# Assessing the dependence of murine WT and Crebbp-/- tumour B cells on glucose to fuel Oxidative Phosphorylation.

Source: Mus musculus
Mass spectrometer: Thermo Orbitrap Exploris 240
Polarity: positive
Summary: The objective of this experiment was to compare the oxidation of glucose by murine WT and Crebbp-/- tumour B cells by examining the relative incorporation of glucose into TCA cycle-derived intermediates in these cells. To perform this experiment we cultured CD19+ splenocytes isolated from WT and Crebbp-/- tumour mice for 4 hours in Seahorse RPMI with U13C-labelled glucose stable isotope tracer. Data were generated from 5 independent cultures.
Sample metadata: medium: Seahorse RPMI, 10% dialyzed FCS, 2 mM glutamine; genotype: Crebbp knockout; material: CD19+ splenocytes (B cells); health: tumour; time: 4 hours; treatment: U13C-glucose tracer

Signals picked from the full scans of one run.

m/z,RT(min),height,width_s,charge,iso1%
214.102,18.52,9.4e4,54,-,-
218.984,18.52,6.7e4,42,-,-
100.077,18.53,1.3e5,5,-,-
212.053,18.55,8.2e4,57,-,-
197.017,18.57,1.0e5,178,-,-
95.061,18.59,5.5e5,10,-,-
291.640,18.60,4.5e5,234,2,30
124.041,18.62,5.6e4,44,-,-
97.991,18.63,4.0e5,48,-,-
101.079,18.63,3.8e5,9,-,-
194.118,18.65,9.2e5,12,-,-
123.040,18.67,3.8e5,19,-,-
164.067,18.68,5.1e4,181,-,-
194.085,18.70,1.0e6,7,-,-
219.971,18.70,5.9e4,169,-,-
300.645,18.72,4.6e5,222,-,-
194.118,18.74,8.6e5,7,-,-
102.055,18.74,3.5e5,13,1,6
274.994,18.74,6.3e4,188,-,-
95.061,18.75,4.4e5,5,-,-
212.139,18.79,5.6e4,21,-,-
194.118,18.82,8.4e5,14,-,-
123.040,18.82,3.7e5,27,-,-
212.090,18.85,3.4e5,6,-,-
100.073,18.85,6.3e4,8,-,-
95.061,18.89,4.2e5,9,-,-
124.041,18.89,5.1e4,30,-,-
118.086,18.90,4.0e5,9,-,-
462.147,18.90,9.2e4,138,-,-
139.018,18.95,2.2e5,42,-,-
97.991,18.99,4.0e5,20,-,-
155.982,18.99,5.3e4,14,-,-
280.121,19.00,1.2e5,24,-,-
125.038,19.00,6.5e4,146,-,-
102.055,19.04,3.5e5,19,-,-
291.069,19.04,1.7e5,140,1,15
290.035,19.04,1.7e5,176,-,-
275.091,19.04,1.2e5,148,-,-
118.086,19.07,4.0e5,23,-,-
215.094,19.07,1.7e5,31,-,-
356.006,19.07,8.8e4,62,-,-
162.076,19.07,5.5e4,103,-,-
202.922,19.09,1.1e5,46,-,-
461.139,19.09,6.5e4,18,-,-
502.728,19.10,9.0e4,11,2,52
257.153,19.10,5.1e4,14,-,-
194.118,19.12,8.8e5,23,-,-
235.080,19.12,3.4e5,24,1,12
212.090,19.12,3.0e5,17,-,-
447.161,19.12,9.1e4,20,-,-
283.165,19.12,6.5e4,21,-,-
511.733,19.13,1.7e5,13,-,-
388.342,19.13,1.2e5,21,-,-
212.084,19.13,9.4e4,10,-,-
428.276,19.13,8.6e4,19,-,-
212.108,19.13,8.2e4,15,-,-
251.054,19.13,6.7e4,16,-,-
161.107,19.15,1.1e6,7,-,-
339.621,19.15,8.9e4,20,-,-
355.368,19.15,5.1e4,14,-,-
445.165,19.17,7.7e5,19,1,13
274.057,19.17,1.3e5,171,-,-
616.288,19.17,7.7e4,18,-,-
656.253,19.17,7.2e4,13,-,-
198.124,19.17,7.0e4,27,-,-
259.169,19.18,6.2e4,18,-,-
213.101,19.20,1.3e5,9,-,-
304.248,19.20,8.3e4,17,-,-
512.416,19.20,7.6e4,14,-,-
327.008,19.21,7.3e5,17,1,12
371.316,19.21,3.4e5,19,1,21
279.159,19.21,3.4e5,17,1,21
353.207,19.21,3.0e5,20,1,13
406.222,19.21,2.6e5,19,1,23
331.002,19.21,2.1e5,17,-,-
370.234,19.21,2.0e5,21,-,-
163.075,19.21,1.9e5,19,-,-
297.160,19.21,1.9e5,23,-,-
255.232,19.21,1.9e5,18,-,-
211.169,19.21,1.8e5,20,-,-
331.202,19.21,1.8e5,20,1,27
328.202,19.21,1.7e5,19,-,-
482.405,19.21,1.7e5,19,-,-
283.263,19.21,1.6e5,16,-,-
316.188,19.21,1.5e5,17,-,-
278.212,19.21,1.5e5,15,-,-
236.201,19.21,1.4e5,16,-,-
408.369,19.21,1.4e5,19,-,-
199.169,19.21,1.4e5,20,-,-
496.421,19.21,1.3e5,18,-,-
149.023,19.21,1.3e5,17,-,-
424.363,19.21,1.2e5,19,-,-
280.263,19.21,1.1e5,17,-,-
342.218,19.21,1.1e5,19,-,-
297.279,19.21,1.1e5,18,-,-
313.191,19.21,1.0e5,20,-,-
423.249,19.21,1.0e5,19,-,-
314.269,19.21,9.9e4,18,-,-
222.149,19.21,9.7e4,16,-,-
413.266,19.21,9.7e4,19,-,-
286.201,19.21,9.6e4,20,-,-
288.253,19.21,9.5e4,18,-,-
388.212,19.21,9.0e4,19,-,-
286.274,19.21,8.9e4,18,-,-
257.165,19.21,8.6e4,13,-,-
299.258,19.21,8.4e4,21,-,-
614.484,19.21,8.3e4,18,-,-
554.176,19.21,8.3e4,12,-,-
300.290,19.21,8.2e4,16,-,-
294.134,19.21,8.1e4,20,-,-
239.200,19.21,7.9e4,19,-,-
225.185,19.21,7.7e4,21,-,-
420.332,19.21,7.7e4,20,-,-
330.218,19.21,7.7e4,19,-,-
306.300,19.21,7.7e4,18,-,-
294.206,19.21,7.2e4,17,-,-
311.258,19.21,7.0e4,16,-,-
300.253,19.21,6.7e4,17,-,-
251.000,19.21,6.7e4,16,-,-
293.222,19.21,6.2e4,16,-,-
271.227,19.21,6.1e4,21,-,-
376.319,19.21,5.9e4,12,-,-
253.180,19.21,5.9e4,23,-,-
273.254,19.21,5.7e4,11,-,-
389.112,19.21,5.7e4,10,-,-
216.196,19.21,5.6e4,19,-,-
556.442,19.21,5.6e4,21,-,-
268.227,19.21,5.5e4,9,-,-
212.164,19.21,5.1e4,18,-,-
365.207,19.23,5.7e5,21,1,23
391.284,19.23,5.5e5,18,1,31
610.184,19.23,4.5e5,24,1,55
401.248,19.23,3.4e5,21,1,14
394.353,19.23,2.6e5,17,1,20
316.285,19.23,2.6e5,19,-,-
419.316,19.23,2.5e5,18,1,34
406.203,19.23,2.4e5,22,-,-
208.170,19.23,2.3e5,17,-,-
343.154,19.23,2.2e5,18,1,24
269.248,19.23,2.2e5,18,1,23
372.347,19.23,2.2e5,17,1,19
332.149,19.23,2.1e5,18,-,-
256.227,19.23,2.0e5,18,-,-
214.180,19.23,1.9e5,19,-,-
241.216,19.23,1.8e5,18,-,-
220.133,19.23,1.8e5,19,-,-
298.274,19.23,1.8e5,9,-,-
360.181,19.23,1.7e5,18,-,-
315.123,19.23,1.7e5,16,-,-
275.175,19.23,1.4e5,17,-,-
364.342,19.23,1.4e5,14,-,-
149.060,19.23,1.2e5,19,-,-
380.337,19.23,1.2e5,20,-,-
354.337,19.23,1.2e5,15,-,-
243.207,19.23,1.1e5,18,-,-
297.242,19.23,1.1e5,21,-,-
283.227,19.23,1.0e5,19,-,-
570.458,19.23,1.0e5,21,-,-
256.264,19.23,9.9e4,14,-,-
468.389,19.23,9.9e4,20,-,-
234.185,19.23,9.3e4,17,-,-
540.447,19.23,9.1e4,18,-,-
283.169,19.23,9.0e4,16,-,-
330.264,19.23,8.2e4,22,-,-
290.269,19.23,8.0e4,14,-,-
251.201,19.23,7.8e4,17,-,-
336.311,19.23,7.8e4,11,-,-
281.248,19.23,7.6e4,17,-,-
311.164,19.23,7.6e4,14,-,-
490.426,19.23,7.5e4,13,-,-
253.216,19.23,7.5e4,20,-,-
267.232,19.23,7.4e4,16,-,-
285.185,19.23,7.3e4,18,-,-
333.300,19.23,7.1e4,8,-,-
161.096,19.23,6.8e4,19,-,-
325.310,19.23,6.7e4,13,-,-
237.185,19.23,6.6e4,20,-,-
421.233,19.23,6.5e4,21,-,-
354.206,19.23,6.4e4,13,-,-
258.243,19.23,6.3e4,16,-,-
644.495,19.23,6.2e4,21,-,-
285.243,19.23,5.9e4,22,-,-
370.332,19.23,5.7e4,17,-,-
200.201,19.23,5.4e4,9,-,-
328.321,19.23,5.1e4,17,-,-
275.258,19.23,5.1e4,8,-,-
425.363,19.24,3.2e5,15,1,33
336.326,19.24,3.1e5,17,1,34
250.178,19.24,2.2e5,13,-,-
350.327,19.24,2.1e5,19,1,21
438.379,19.24,1.9e5,21,1,28
312.326,19.24,1.9e5,18,1,32
680.481,19.24,1.9e5,14,1,57
284.295,19.24,1.4e5,17,-,-
526.432,19.24,1.3e5,19,1,32
452.395,19.24,1.3e5,19,-,-
286.238,19.24,1.2e5,16,-,-
213.185,19.24,1.1e5,18,-,-
329.211,19.24,9.5e4,19,-,-
663.454,19.24,8.4e4,12,-,-
